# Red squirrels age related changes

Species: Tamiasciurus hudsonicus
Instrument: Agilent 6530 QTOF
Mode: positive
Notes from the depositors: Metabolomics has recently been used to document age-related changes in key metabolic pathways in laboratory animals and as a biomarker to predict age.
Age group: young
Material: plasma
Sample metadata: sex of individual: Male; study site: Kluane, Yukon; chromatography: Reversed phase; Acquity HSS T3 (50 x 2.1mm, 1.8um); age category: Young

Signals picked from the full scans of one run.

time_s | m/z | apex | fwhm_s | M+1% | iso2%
1343 | 313.641 | 3.9e3 | 2 | - | -
1343 | 142.991 | 3.6e3 | 5 | - | -
1343 | 167.012 | 3.5e3 | 3 | - | -
1343 | 168.982 | 3.5e3 | 5 | - | -
1343 | 126.986 | 3.3e3 | 4 | - | -
1343 | 335.256 | 3.3e3 | 4 | - | -
1343 | 626.291 | 2.8e3 | 3 | - | -
1343 | 357.240 | 2.7e3 | 3 | - | -
1343 | 140.961 | 2.6e3 | 4 | - | -
1344 | 186.981 | 1.2e4 | 5 | 10 | 13
1344 | 302.245 | 9.1e3 | 2 | - | -
1344 | 309.239 | 4.3e3 | 2 | - | -
1344 | 116.986 | 3.8e3 | 4 | - | -
1344 | 283.261 | 2.5e3 | 5 | - | -
1344 | 159.000 | 2.3e3 | 19 | - | -
1344 | 343.193 | 1.4e4 | 2 | 16 | -
1344 | 329.246 | 6.4e3 | 3 | - | -
1344 | 553.325 | 6.2e3 | 6 | 57 | -
1344 | 537.312 | 4.9e3 | 4 | - | -
1344 | 453.339 | 3.0e3 | 3 | - | -
1344 | 791.998 | 2.6e3 | 4 | 89 | -
1344 | 825.989 | 2.2e3 | 5 | - | -
1344 | 562.812 | 2.1e3 | 9 | 58 | -
1345 | 281.657 | 7.4e3 | 7 | - | -
1345 | 625.455 | 6.0e3 | 5 | 37 | -
1345 | 542.830 | 5.1e3 | 5 | - | -
1345 | 561.308 | 4.6e3 | 4 | 49 | -
1345 | 552.819 | 4.5e3 | 8 | - | -
1345 | 533.835 | 4.4e3 | 5 | - | -
1345 | 789.494 | 3.7e3 | 2 | - | -
1345 | 794.507 | 3.7e3 | 4 | 87 | -
1345 | 289.254 | 3.7e3 | 3 | - | -
1345 | 835.987 | 2.3e3 | 5 | - | -
1345 | 822.982 | 2.3e3 | 9 | 77 | -
1345 | 543.827 | 2.2e3 | 3 | - | -
1346 | 517.372 | 6.8e3 | 4 | - | -
1346 | 810.490 | 6.1e3 | 4 | - | -
1346 | 548.812 | 5.8e3 | 5 | - | -
1346 | 561.387 | 6.0e3 | 5 | 34 | -
1347 | 780.982 | 7.0e3 | 4 | 51 | 12
1347 | 605.423 | 4.1e3 | 4 | - | -
1347 | 809.484 | 3.4e3 | 5 | - | -
1347 | 530.791 | 2.6e3 | 5 | - | -
1347 | 290.640 | 1.4e4 | 7 | 34 | -
1347 | 520.806 | 9.1e3 | 3 | - | -
1347 | 780.976 | 7.5e3 | 3 | 47 | 11
1347 | 959.610 | 3.8e3 | 3 | 52 | -
1347 | 529.796 | 3.7e3 | 4 | - | -
1347 | 649.449 | 3.2e3 | 4 | - | -
1347 | 546.811 | 2.6e3 | 4 | - | -
1348 | 288.641 | 1.1e4 | 6 | 30 | -
1348 | 560.311 | 6.3e3 | 5 | - | -
1348 | 528.334 | 5.4e3 | 6 | - | -
1348 | 543.325 | 4.6e3 | 11 | - | -
1348 | 970.665 | 2.8e3 | 3 | 57 | -
1348 | 796.002 | 2.8e3 | 5 | 97 | -
1348 | 791.979 | 2.6e3 | 4 | 75 | -
1348 | 543.818 | 2.2e3 | 6 | - | -
1348 | 259.634 | 8.2e3 | 3 | - | -
1348 | 606.309 | 7.3e3 | 6 | 43 | -
1348 | 455.351 | 6.0e3 | 3 | 38 | -
1348 | 617.277 | 5.0e3 | 7 | - | -
1348 | 288.141 | 4.7e3 | 7 | - | -
1348 | 578.283 | 3.7e3 | 5 | 52 | -
1348 | 525.829 | 3.0e3 | 3 | - | -
1348 | 624.285 | 2.8e3 | 4 | 37 | 65
1348 | 798.998 | 2.4e3 | 8 | 95 | -
1348 | 554.330 | 2.4e3 | 9 | - | -
1349 | 620.395 | 2.3e3 | 4 | - | -
1349 | 602.295 | 7.5e3 | 3 | 36 | 47
1349 | 674.433 | 5.9e3 | 4 | 50 | -
1349 | 267.646 | 5.1e3 | 4 | - | -
1349 | 321.238 | 2.9e3 | 7 | - | -
1349 | 614.264 | 2.8e3 | 3 | 47 | 72
1349 | 806.492 | 2.6e3 | 2 | - | -
1349 | 144.969 | 2.1e3 | 5 | - | -
1350 | 329.245 | 1.0e4 | 4 | 24 | -
1350 | 612.321 | 6.9e3 | 3 | - | -
1350 | 728.445 | 5.8e3 | 3 | 50 | -
1350 | 154.598 | 3.3e3 | 2 | - | -
1350 | 328.160 | 3.1e3 | 2 | - | -
1350 | 696.421 | 2.6e3 | 4 | - | -
1350 | 322.264 | 2.2e3 | 2 | - | -
1350 | 308.191 | 1.1e4 | 3 | - | -
1350 | 369.187 | 1.0e4 | 3 | 21 | 22
1350 | 267.164 | 7.8e3 | 4 | - | -
1350 | 104.107 | 7.5e3 | 10 | - | -
1350 | 326.165 | 6.5e3 | 3 | - | -
1350 | 305.663 | 5.2e3 | 3 | - | -
1350 | 307.231 | 4.7e3 | 3 | - | -
1350 | 365.190 | 3.7e3 | 3 | - | -
1350 | 324.162 | 3.0e3 | 3 | - | -
1350 | 796.493 | 2.4e3 | 3 | - | -
1350 | 393.297 | 2.4e3 | 2 | - | -
1350 | 569.338 | 2.3e3 | 4 | - | -
1350 | 389.269 | 2.2e3 | 4 | - | -
1351 | 438.299 | 1.1e4 | 3 | - | -
1351 | 600.325 | 7.1e3 | 4 | - | -
1351 | 585.375 | 4.6e3 | 4 | - | -
1351 | 388.760 | 4.4e3 | 3 | - | -
